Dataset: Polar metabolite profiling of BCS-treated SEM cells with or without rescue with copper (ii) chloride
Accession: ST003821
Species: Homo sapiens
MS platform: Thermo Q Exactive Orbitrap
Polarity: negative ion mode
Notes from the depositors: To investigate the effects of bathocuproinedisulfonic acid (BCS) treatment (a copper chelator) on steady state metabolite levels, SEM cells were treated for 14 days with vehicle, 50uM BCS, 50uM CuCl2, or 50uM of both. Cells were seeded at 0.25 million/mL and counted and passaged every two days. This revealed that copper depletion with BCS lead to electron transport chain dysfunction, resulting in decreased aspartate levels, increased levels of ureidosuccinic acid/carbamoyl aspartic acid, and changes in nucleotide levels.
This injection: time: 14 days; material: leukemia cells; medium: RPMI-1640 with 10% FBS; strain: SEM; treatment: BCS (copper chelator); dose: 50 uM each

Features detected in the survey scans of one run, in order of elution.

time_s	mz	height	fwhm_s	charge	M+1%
625	407.028	3.0e5	31	-	-
625	514.932	1.8e5	9	1	29
625	279.015	1.2e5	17	-	-
625	101.024	1.7e6	33	-	-
625	154.981	1.4e6	14	-	-
625	321.026	3.0e5	14	-	-
625	641.947	2.5e5	12	1	24
625	273.073	1.3e5	11	-	-
625	201.982	1.1e5	24	-	-
626	207.015	1.4e6	14	1	8
626	265.057	2.7e5	20	-	-
626	142.999	1.4e5	23	-	-
628	228.997	2.5e5	12	-	-
628	755.081	1.8e5	12	-	-
628	183.030	1.4e5	21	-	-
628	344.979	1.1e5	42	-	-
628	379.089	1.1e5	21	-	-
629	127.004	9.8e5	33	-	-
629	347.040	5.6e5	11	1	11
629	140.012	4.8e5	18	-	-
629	171.030	3.0e5	15	-	-
629	231.028	2.4e5	11	-	-
629	198.954	1.6e5	24	-	-
629	297.025	1.4e5	17	-	-
629	124.988	1.3e5	12	-	-
631	172.958	6.8e5	26	-	-
631	215.020	2.9e5	20	-	-
631	154.948	2.6e5	18	-	-
631	258.921	1.7e5	15	-	-
631	232.925	1.1e5	11	-	-
632	118.051	1.4e5	14	-	-
632	106.996	1.0e5	21	-	-
634	458.903	6.7e5	30	1	17
634	242.031	3.2e5	15	-	-
634	162.041	1.3e5	14	-	-
634	141.092	1.2e5	32	-	-
635	229.012	1.5e5	12	-	-
635	227.020	3.3e5	12	-	-
635	319.067	2.6e5	14	-	-
635	258.062	2.1e5	12	-	-
635	359.062	1.6e5	24	-	-
635	100.986	1.4e5	45	-	-
635	241.031	1.3e5	18	-	-
635	177.041	1.2e5	38	-	-
635	114.020	1.1e5	17	-	-
635	360.011	1.1e5	12	-	-
637	391.089	4.2e5	15	1	18
637	409.100	3.5e5	13	-	-
637	361.007	3.2e5	15	-	-
637	182.010	5.5e5	18	1	17
637	282.034	2.6e5	12	-	-
637	379.069	2.2e5	9	-	-
637	194.007	1.5e5	9	-	-
637	365.073	1.3e5	5	-	-
637	113.061	1.1e5	51	-	-
637	301.057	1.1e5	21	-	-
638	235.046	6.9e5	12	-	-
638	397.080	2.7e5	10	1	18
638	358.956	2.1e5	12	-	-
638	347.062	1.6e5	29	-	-
638	302.052	1.5e5	12	-	-
638	363.057	1.2e5	23	-	-
638	144.030	6.8e5	12	-	-
638	88.988	5.7e5	18	-	-
638	205.036	5.3e5	17	-	-
638	251.041	3.5e5	21	-	-
638	143.046	3.2e5	12	-	-
638	205.047	3.2e5	15	-	-
638	233.030	3.1e5	42	-	-
638	280.978	2.9e5	10	-	-
638	353.090	2.3e5	9	-	-
638	220.046	2.2e5	6	-	-
638	317.052	2.0e5	33	-	-
638	215.033	2.0e5	14	-	-
638	110.025	1.7e5	12	-	-
638	225.062	1.6e5	13	-	-
638	256.046	1.5e5	12	-	-
638	198.041	1.4e5	15	-	-
638	271.046	1.3e5	15	-	-
638	139.040	1.3e5	12	-	-
638	405.068	1.2e5	18	-	-
638	221.155	1.2e5	11	-	-
638	360.075	1.1e5	6	-	-
638	361.078	1.1e5	44	-	-
638	200.986	1.1e5	21	-	-
640	283.030	8.7e5	12	1	6
640	366.109	2.0e5	9	-	-
640	367.106	8.6e5	9	1	13
640	377.017	8.1e5	9	1	12
640	201.038	7.6e5	15	-	-
640	175.025	6.9e5	10	-	-
640	187.025	6.8e5	12	-	-
640	125.024	6.2e5	13	-	-
640	198.986	4.7e5	10	-	-
640	126.020	4.1e5	14	-	-
640	141.019	3.9e5	15	-	-
640	131.035	3.2e5	15	-	-
640	395.064	3.1e5	9	-	-
640	170.010	2.6e5	14	-	-
640	307.067	2.5e5	13	-	-
640	262.057	2.4e5	9	-	-
640	376.021	2.4e5	6	-	-
640	349.078	2.3e5	27	1	37
640	309.047	1.9e5	15	-	-
640	159.030	1.9e5	17	-	-
640	185.046	1.7e5	24	-	-
640	143.035	1.7e5	21	-	-
640	182.046	1.6e5	15	-	-
640	394.032	1.6e5	9	-	-
640	572.978	1.5e5	7	1	17
640	235.014	1.5e5	12	-	-
640	166.015	1.5e5	54	-	-
640	355.016	1.3e5	5	-	-
640	84.009	1.3e5	21	-	-
640	238.036	1.2e5	9	-	-
640	443.031	1.2e5	9	-	-
640	369.047	1.1e5	26	-	-
640	435.079	1.1e5	17	-	-
641	359.120	1.3e6	10	1	15
641	362.006	8.5e5	6	-	-
641	395.028	6.4e5	7	-	-
641	293.069	4.1e5	7	1	15
641	393.012	2.2e5	9	-	-
641	259.023	1.3e6	9	1	6
641	221.030	8.5e5	11	-	-
641	407.084	8.0e5	18	1	24
641	337.042	4.8e5	10	-	-
641	261.025	4.0e5	12	-	-
641	277.033	3.5e5	10	-	-
641	174.947	2.4e5	20	-	-
641	205.052	2.2e5	12	-	-
641	395.084	1.9e5	20	-	-
641	189.004	1.9e5	10	-	-
641	376.998	1.7e5	9	-	-
641	219.036	1.6e5	12	-	-
641	292.072	1.3e5	5	-	-
641	398.980	1.2e5	9	-	-
641	199.134	1.2e5	21	-	-
641	243.015	1.2e5	13	-	-
641	437.035	1.1e5	9	-	-
641	375.057	1.1e5	30	-	-
641	116.983	1.0e5	7	-	-
643	351.038	1.1e6	10	1	16
643	350.042	2.1e5	9	-	-
643	247.027	2.0e5	9	-	-
643	348.026	1.3e5	9	-	-
643	320.068	1.2e6	7	-	-
643	318.016	7.5e5	7	-	-
643	349.022	6.5e5	9	1	10
643	293.052	5.7e5	33	1	13
643	263.041	5.4e5	22	1	14
643	206.031	4.9e5	14	-	-
643	170.994	4.6e5	21	-	-
643	351.074	4.1e5	9	1	6
643	299.015	3.9e5	12	-	-
643	239.077	3.3e5	9	-	-
643	228.052	2.9e5	27	-	-
643	235.992	2.9e5	13	-	-
643	221.013	2.2e5	14	-	-
643	96.009	1.1e5	65	-	-
643	166.041	1.0e5	32	-	-
644	352.983	1.0e5	9	-	-
644	96.970	1.8e6	32	-	-
644	274.025	5.4e5	8	-	-
644	307.048	4.0e5	10	-	-
644	132.973	3.0e5	11	-	-
644	313.969	1.5e5	11	-	-
644	304.036	1.2e5	9	-	-
644	159.103	1.1e5	12	-	-
644	399.040	1.1e5	6	-	-
644	159.011	1.0e5	9	-	-
646	314.966	5.3e5	11	-	-
646	236.988	1.0e6	12	1	5
646	71.014	4.7e5	14	-	-
646	333.028	4.3e5	9	1	10
646	305.032	4.3e5	9	1	4
646	308.993	2.7e5	8	-	-
646	72.993	1.8e5	30	-	-
646	248.041	1.7e5	20	-	-
646	198.004	1.6e5	11	-	-
646	431.029	1.2e5	20	-	-
646	211.134	1.0e5	12	-	-
647	154.996	1.1e5	6	-	-
647	219.015	1.0e5	12	-	-
647	224.978	1.0e5	14	-	-
649	345.058	1.2e5	12	-	-
649	141.092	1.1e5	20	-	-
649	163.062	1.1e5	15	-	-
650	78.959	2.8e5	23	-	-
650	347.003	1.3e5	11	-	-
650	425.095	1.1e5	26	-	-
652	259.046	1.2e6	11	1	11
652	245.030	9.6e5	24	1	10
652	185.009	4.8e5	18	-	-
652	445.054	4.0e5	11	-	-
652	564.965	1.9e5	11	1	21
652	188.982	1.2e5	11	-	-
652	319.031	1.1e5	11	-	-
652	353.052	1.1e5	9	-	-
654	436.976	6.0e5	14	1	21
